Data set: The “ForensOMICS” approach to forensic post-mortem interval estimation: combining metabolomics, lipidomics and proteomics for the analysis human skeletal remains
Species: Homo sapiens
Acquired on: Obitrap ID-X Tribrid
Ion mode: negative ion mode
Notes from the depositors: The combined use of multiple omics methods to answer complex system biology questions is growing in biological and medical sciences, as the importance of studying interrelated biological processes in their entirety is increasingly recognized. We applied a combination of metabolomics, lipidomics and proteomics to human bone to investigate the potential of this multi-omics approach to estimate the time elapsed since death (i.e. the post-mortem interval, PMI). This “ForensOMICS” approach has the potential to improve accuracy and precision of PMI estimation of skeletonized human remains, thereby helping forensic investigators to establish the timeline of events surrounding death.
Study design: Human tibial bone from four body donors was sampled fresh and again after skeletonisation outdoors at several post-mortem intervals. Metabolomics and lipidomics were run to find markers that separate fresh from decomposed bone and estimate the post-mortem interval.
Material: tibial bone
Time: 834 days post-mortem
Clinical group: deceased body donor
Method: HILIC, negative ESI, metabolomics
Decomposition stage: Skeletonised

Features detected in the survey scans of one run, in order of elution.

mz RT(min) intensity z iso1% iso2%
726.384 0.79 4.9e4 - - -
576.861 0.99 2.9e4 - - -
773.375 1.16 5.1e4 - - -
648.368 1.43 3.8e4 1 46 44
366.086 1.43 3.1e4 - - -
421.297 1.45 1.5e5 - - -
417.285 1.45 6.1e4 - - -
369.083 1.45 4.9e4 - - -
421.278 1.45 4.5e4 - - -
763.573 1.45 4.4e4 - - -
397.087 1.45 3.6e4 - - -
512.175 1.45 3.4e4 - - -
354.029 1.45 3.1e4 - - -
375.207 1.45 2.9e4 - - -
805.620 1.46 3.7e4 - - -
691.534 1.48 1.5e5 1 51 -
569.334 1.48 1.1e5 1 37 12
511.173 1.48 9.4e4 - - -
730.436 1.48 5.9e4 1 64 25
451.308 1.48 5.8e4 - - -
641.373 1.48 5.2e4 1 43 18
600.373 1.48 5.0e4 1 56 -
625.448 1.48 4.9e4 - - -
469.126 1.48 4.1e4 - - -
422.111 1.48 3.8e4 - - -
375.256 1.48 3.8e4 - - -
572.341 1.48 3.3e4 1 38 -
534.282 1.48 3.1e4 - - -
367.085 1.48 3.1e4 - - -
405.302 1.49 9.6e4 1 28 -
420.321 1.49 5.7e4 - - -
536.197 1.49 3.5e4 - - -
494.150 1.49 3.0e4 - - -
683.420 1.49 2.9e4 - - -
438.287 1.52 1.1e5 - - -
675.387 1.52 9.5e4 1 50 21
633.340 1.52 8.2e4 1 37 -
528.163 1.52 3.9e4 - - -
586.325 1.52 3.6e4 - - -
708.524 1.52 3.1e4 - - -
561.301 1.53 7.8e4 1 31 -
488.308 1.53 4.9e4 - - -
1110.510 1.53 4.7e4 - - -
432.992 1.53 3.0e4 - - -
1167.540 1.54 4.6e4 - - -
1025.974 1.54 4.0e4 - - -
562.137 1.54 3.3e4 - - -
482.331 1.54 2.9e4 - - -
473.253 1.55 1.6e5 1 29 -
370.074 1.55 1.2e5 - - -
887.423 1.55 7.1e4 - - -
489.266 1.55 5.6e4 - - -
798.422 1.55 4.6e4 - - -
686.339 1.55 4.3e4 - - -
987.970 1.55 4.0e4 - - -
1027.483 1.55 3.8e4 - - -
1052.495 1.55 3.7e4 - - -
754.412 1.55 3.4e4 - - -
637.325 1.56 1.1e5 - - -
368.245 1.56 9.7e4 - - -
407.167 1.56 7.7e4 - - -
519.297 1.56 6.0e4 - - -
799.426 1.56 5.4e4 - - -
1061.493 1.56 5.0e4 - - -
812.393 1.56 4.4e4 - - -
1153.034 1.56 4.4e4 - - -
604.184 1.56 4.3e4 - - -
455.151 1.56 4.1e4 - - -
1000.464 1.56 3.9e4 - - -
487.305 1.57 9.2e4 - - -
579.160 1.57 9.1e4 - - -
364.966 1.57 7.5e4 - - -
733.250 1.57 5.4e4 - - -
1154.542 1.57 5.3e4 - - -
355.110 1.57 5.2e4 - - -
647.214 1.57 5.1e4 - - -
1096.498 1.57 4.5e4 - - -
630.287 1.57 4.4e4 - - -
1108.539 1.57 4.2e4 - - -
819.287 1.57 4.1e4 - - -
624.333 1.57 4.0e4 - - -
916.488 1.57 3.0e4 - - -
996.475 1.58 8.7e4 - - -
1039.482 1.58 7.6e4 1 58 -
1069.493 1.58 5.8e4 - - -
1078.499 1.58 5.6e4 - - -
537.114 1.58 5.1e4 - - -
969.448 1.58 4.5e4 - - -
411.268 1.58 4.4e4 - - -
739.342 1.58 3.6e4 - - -
729.319 1.58 3.6e4 - - -
699.317 1.58 3.4e4 - - -
386.968 1.59 1.5e5 - - -
759.521 1.59 9.8e4 - - -
925.440 1.59 8.7e4 - - -
614.291 1.59 8.2e4 - - -
1081.494 1.59 6.0e4 - - -
490.098 1.59 6.0e4 - - -
785.361 1.59 5.7e4 - - -
1058.488 1.59 5.4e4 - - -
